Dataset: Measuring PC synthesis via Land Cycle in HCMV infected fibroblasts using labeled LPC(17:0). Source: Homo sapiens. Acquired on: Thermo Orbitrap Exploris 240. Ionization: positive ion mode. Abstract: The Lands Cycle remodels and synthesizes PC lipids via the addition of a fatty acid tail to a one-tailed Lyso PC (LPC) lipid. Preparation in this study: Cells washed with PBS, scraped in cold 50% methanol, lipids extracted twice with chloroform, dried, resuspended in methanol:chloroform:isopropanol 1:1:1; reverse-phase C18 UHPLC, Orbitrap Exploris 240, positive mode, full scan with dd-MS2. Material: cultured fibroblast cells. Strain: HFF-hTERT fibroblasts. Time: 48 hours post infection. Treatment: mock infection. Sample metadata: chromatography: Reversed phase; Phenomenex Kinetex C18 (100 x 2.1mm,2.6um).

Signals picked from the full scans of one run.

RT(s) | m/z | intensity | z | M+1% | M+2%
159 | 277.1798 | 1.6e5 | - | - | -
159 | 269.1899 | 6.5e4 | 1 | 21 | -
160 | 733.5498 | 1.4e5 | - | - | -
160 | 289.2161 | 1.1e5 | - | - | -
161 | 287.2005 | 1.3e5 | 1 | 26 | -
161 | 209.1171 | 8.0e4 | - | - | -
164 | 390.1701 | 1.0e5 | - | - | -
170 | 237.1849 | 6.6e4 | - | - | -
174 | 516.2434 | 3.8e5 | 1 | 39 | -
174 | 200.2009 | 3.8e5 | 1 | 20 | -
174 | 790.5880 | 1.1e5 | 1 | 46 | 15
175 | 315.1954 | 7.1e4 | - | - | -
175 | 332.3311 | 4.9e4 | 1 | 28 | -
177 | 283.0786 | 6.2e4 | - | - | -
180 | 251.1430 | 5.7e4 | - | - | -
183 | 345.1849 | 2.6e5 | 1 | 25 | -
188 | 301.1409 | 1.1e5 | 1 | 20 | -
188 | 708.4889 | 5.7e4 | 1 | 45 | -
188 | 293.2085 | 1.0e5 | - | - | -
191 | 664.4630 | 6.2e4 | 1 | 42 | -
192 | 620.4367 | 7.0e4 | 1 | 39 | -
193 | 235.1692 | 1.7e5 | - | - | -
197 | 399.2507 | 2.4e5 | 1 | 20 | -
197 | 576.4106 | 6.8e4 | 1 | 35 | -
200 | 417.3364 | 5.3e4 | - | - | -
208 | 500.2772 | 8.3e4 | - | - | -
209 | 374.3628 | 7.4e4 | - | - | -
233 | 329.2111 | 4.4e5 | - | - | -
238 | 494.3241 | 2.0e5 | 1 | 28 | -
238 | 209.1172 | 8.5e4 | 1 | 18 | -
239 | 330.3366 | 2.6e5 | 1 | 22 | -
239 | 528.2719 | 5.5e4 | 1 | 31 | -
239 | 570.3188 | 5.8e4 | - | - | -
241 | 291.2318 | 7.6e4 | - | - | -
241 | 255.2107 | 4.9e4 | - | - | -
242 | 330.2144 | 1.1e5 | - | - | -
244 | 295.2241 | 8.1e4 | - | - | -
244 | 209.1171 | 1.0e5 | - | - | -
244 | 273.2212 | 9.6e4 | - | - | -
245 | 329.1594 | 5.4e4 | - | - | -
247 | 425.2145 | 1.4e5 | 1 | 28 | -
247 | 302.3052 | 8.5e4 | 1 | 25 | -
247 | 482.3240 | 7.5e4 | - | - | -
248 | 225.2213 | 7.1e4 | - | - | -
248 | 504.3530 | 6.2e4 | 1 | 29 | -
248 | 522.3189 | 2.0e5 | 1 | 27 | -
248 | 403.2327 | 1.4e5 | - | - | -
251 | 286.3103 | 5.7e4 | - | - | -
252 | 547.2600 | 8.7e4 | - | - | -
252 | 528.2994 | 5.4e4 | - | - | -
252 | 608.2269 | 5.3e4 | - | - | -
253 | 570.2565 | 1.9e5 | 1 | 30 | -
253 | 504.2993 | 5.1e4 | - | - | -
253 | 548.2746 | 3.4e5 | 1 | 36 | 9
253 | 510.2566 | 8.0e4 | - | - | -
254 | 546.2566 | 3.2e5 | - | - | -
254 | 385.2737 | 2.4e5 | 1 | 29 | -
255 | 361.2737 | 3.1e5 | - | - | -
255 | 525.2780 | 1.8e5 | - | - | -
255 | 520.3397 | 1.2e5 | - | - | -
256 | 209.1171 | 1.7e5 | - | - | -
256 | 568.3395 | 1.0e5 | 1 | 35 | -
256 | 391.3612 | 6.7e4 | - | - | -
257 | 478.2927 | 5.2e4 | - | - | -
257 | 530.3217 | 5.9e4 | - | - | -
258 | 513.3710 | 1.4e5 | 1 | 29 | -
258 | 488.2747 | 1.1e5 | - | - | -
259 | 544.3396 | 3.5e5 | 1 | 33 | -
259 | 311.1793 | 1.8e5 | - | - | -
259 | 372.1593 | 1.4e5 | 1 | 31 | -
259 | 321.2398 | 5.0e4 | - | - | -
260 | 390.3578 | 2.8e5 | - | - | -
260 | 512.2746 | 7.2e4 | - | - | -
260 | 205.1012 | 4.9e4 | - | - | -
261 | 466.2927 | 1.9e5 | 1 | 31 | -
261 | 490.2927 | 9.0e4 | 1 | 36 | -
261 | 362.2770 | 7.4e4 | - | - | -
261 | 325.1586 | 6.9e4 | - | - | -
261 | 532.3395 | 5.1e4 | - | - | -
261 | 597.3378 | 5.0e4 | - | - | -
262 | 390.1701 | 8.2e4 | - | - | -
262 | 600.4680 | 6.9e4 | - | - | -
262 | 644.4939 | 6.8e4 | - | - | -
262 | 316.3209 | 6.0e4 | - | - | -
262 | 325.2736 | 5.5e4 | - | - | -
262 | 531.2909 | 2.0e5 | - | - | -
262 | 576.2693 | 1.5e5 | 1 | 38 | -
262 | 389.2687 | 1.2e5 | - | - | -
263 | 596.3344 | 1.2e5 | - | - | -
264 | 552.2695 | 3.1e5 | 1 | 34 | -
264 | 598.2514 | 9.6e4 | 1 | 41 | -
264 | 569.3083 | 6.4e4 | - | - | -
264 | 360.3624 | 5.6e4 | - | - | -
264 | 609.3006 | 5.3e4 | - | - | -
264 | 416.2947 | 5.2e4 | - | - | -
265 | 530.2876 | 6.1e5 | - | - | -
265 | 554.2874 | 3.7e5 | 1 | 31 | -
266 | 572.3344 | 6.2e5 | 1 | 33 | 7
266 | 228.2321 | 3.1e5 | 1 | 18 | -
266 | 574.2514 | 2.0e5 | 1 | 33 | -
266 | 273.0909 | 1.3e5 | - | - | -
266 | 548.3347 | 1.1e5 | 1 | 35 | -
266 | 400.3421 | 8.0e4 | 1 | 34 | -
266 | 337.1562 | 7.6e4 | - | - | -
267 | 556.4416 | 7.6e4 | 1 | 37 | -
267 | 312.1827 | 5.1e4 | - | - | -
267 | 724.4390 | 5.1e4 | - | - | -
267 | 528.3083 | 5.0e5 | 1 | 33 | 6
267 | 550.2903 | 2.7e5 | 1 | 30 | -
267 | 387.2894 | 2.1e5 | 1 | 28 | -
267 | 572.2721 | 1.1e5 | 1 | 35 | -
267 | 516.2695 | 5.4e4 | - | - | -
268 | 706.4518 | 8.2e4 | 1 | 52 | -
268 | 494.2877 | 7.4e4 | - | - | -
269 | 536.3345 | 2.4e5 | - | - | -
269 | 896.4623 | 2.0e5 | 1 | 65 | -
269 | 446.4202 | 1.3e5 | 1 | 31 | -
269 | 570.3551 | 9.7e4 | 1 | 42 | -
269 | 512.4155 | 9.2e4 | - | - | -
269 | 298.3103 | 8.7e4 | - | - | -
271 | 285.2423 | 1.1e5 | - | - | -
271 | 454.2928 | 7.1e4 | - | - | -
271 | 372.3279 | 5.5e4 | - | - | -
271 | 690.4567 | 5.3e4 | - | - | -
272 | 505.3116 | 1.9e5 | - | - | -
272 | 649.4265 | 1.6e5 | 1 | 21 | -
272 | 586.2425 | 5.8e4 | - | - | -
272 | 468.3895 | 5.6e4 | - | - | -
272 | 720.4100 | 5.1e4 | - | - | -
273 | 546.3552 | 3.5e5 | 1 | 37 | -
273 | 363.2893 | 2.0e5 | 1 | 29 | -
273 | 325.2348 | 1.3e5 | 1 | 21 | -
273 | 415.2842 | 7.1e4 | - | - | -
273 | 254.2478 | 6.2e4 | - | - | -
273 | 309.3263 | 5.3e4 | - | - | -
274 | 402.3941 | 4.4e5 | 1 | 31 | -
274 | 594.3762 | 1.8e5 | - | - | -
274 | 580.3606 | 1.2e5 | 1 | 46 | -
274 | 251.0467 | 1.1e5 | - | - | -
274 | 578.2850 | 8.5e4 | - | - | -
274 | 537.3378 | 7.9e4 | - | - | -
274 | 258.2700 | 7.8e4 | - | - | -
275 | 524.3345 | 5.5e5 | 1 | 33 | -
275 | 608.3920 | 4.2e5 | 1 | 32 | -
275 | 598.3501 | 1.2e5 | 1 | 30 | -
275 | 606.3763 | 1.1e5 | - | - | -
275 | 426.3577 | 1.1e5 | - | - | -
275 | 696.4440 | 6.9e4 | - | - | -
276 | 648.4231 | 4.0e5 | - | - | -
276 | 339.2892 | 3.5e5 | 1 | 19 | -
276 | 524.3617 | 1.2e5 | - | - | -
276 | 438.3789 | 1.1e5 | - | - | -
276 | 243.0639 | 8.8e4 | - | - | -
276 | 482.4050 | 8.6e4 | 1 | 41 | -
276 | 377.3260 | 7.2e4 | - | - | -
276 | 394.3527 | 7.0e4 | - | - | -
276 | 386.3994 | 5.5e4 | - | - | -
276 | 402.3749 | 5.2e4 | - | - | -
276 | 527.3866 | 3.3e5 | - | - | -
276 | 556.3031 | 2.3e5 | 1 | 30 | -
276 | 595.3798 | 6.6e4 | - | - | -
276 | 600.2669 | 6.1e4 | - | - | -
276 | 319.2842 | 5.2e4 | - | - | -
277 | 213.0368 | 5.0e5 | 1 | 15 | -
277 | 225.0368 | 2.1e5 | - | - | -
277 | 501.3710 | 1.4e5 | - | - | -
277 | 226.0447 | 1.2e5 | - | - | -
277 | 336.3260 | 9.6e4 | - | - | -
277 | 253.0681 | 9.4e4 | - | - | -
277 | 531.2717 | 6.7e4 | - | - | -
278 | 527.2937 | 1.5e5 | - | - | -
278 | 240.0603 | 8.1e4 | - | - | -
278 | 223.0637 | 6.1e4 | - | - | -
278 | 592.2594 | 5.4e4 | - | - | -
278 | 670.4284 | 5.0e4 | - | - | -
279 | 583.3239 | 1.6e5 | 1 | 41 | -
279 | 623.3162 | 1.5e5 | - | - | -
279 | 388.3421 | 8.3e4 | - | - | -
279 | 490.2280 | 6.0e4 | - | - | -
279 | 518.2555 | 5.8e4 | - | - | -
280 | 212.0290 | 6.4e4 | - | - | -
280 | 275.2579 | 6.3e4 | - | - | -
280 | 254.0758 | 5.7e4 | - | - | -
280 | 718.5305 | 5.7e4 | - | - | -
280 | 656.4129 | 4.9e4 | - | - | -
281 | 528.3900 | 9.1e4 | - | - | -
281 | 601.3345 | 8.1e4 | - | - | -
281 | 239.0524 | 8.0e4 | - | - | -
281 | 531.3272 | 7.7e4 | - | - | -
281 | 270.0996 | 7.0e4 | - | - | -
281 | 291.0813 | 1.1e5 | - | - | -
281 | 341.3049 | 1.1e5 | - | - | -
281 | 570.4572 | 9.2e4 | - | - | -
281 | 295.2242 | 7.2e4 | - | - | -
281 | 389.2687 | 5.7e4 | - | - | -
281 | 257.2263 | 5.7e4 | - | - | -
281 | 443.2614 | 5.0e4 | - | - | -
282 | 314.3416 | 4.4e5 | - | - | -
282 | 620.3917 | 2.6e5 | 1 | 38 | -
282 | 576.2669 | 1.2e5 | - | - | -
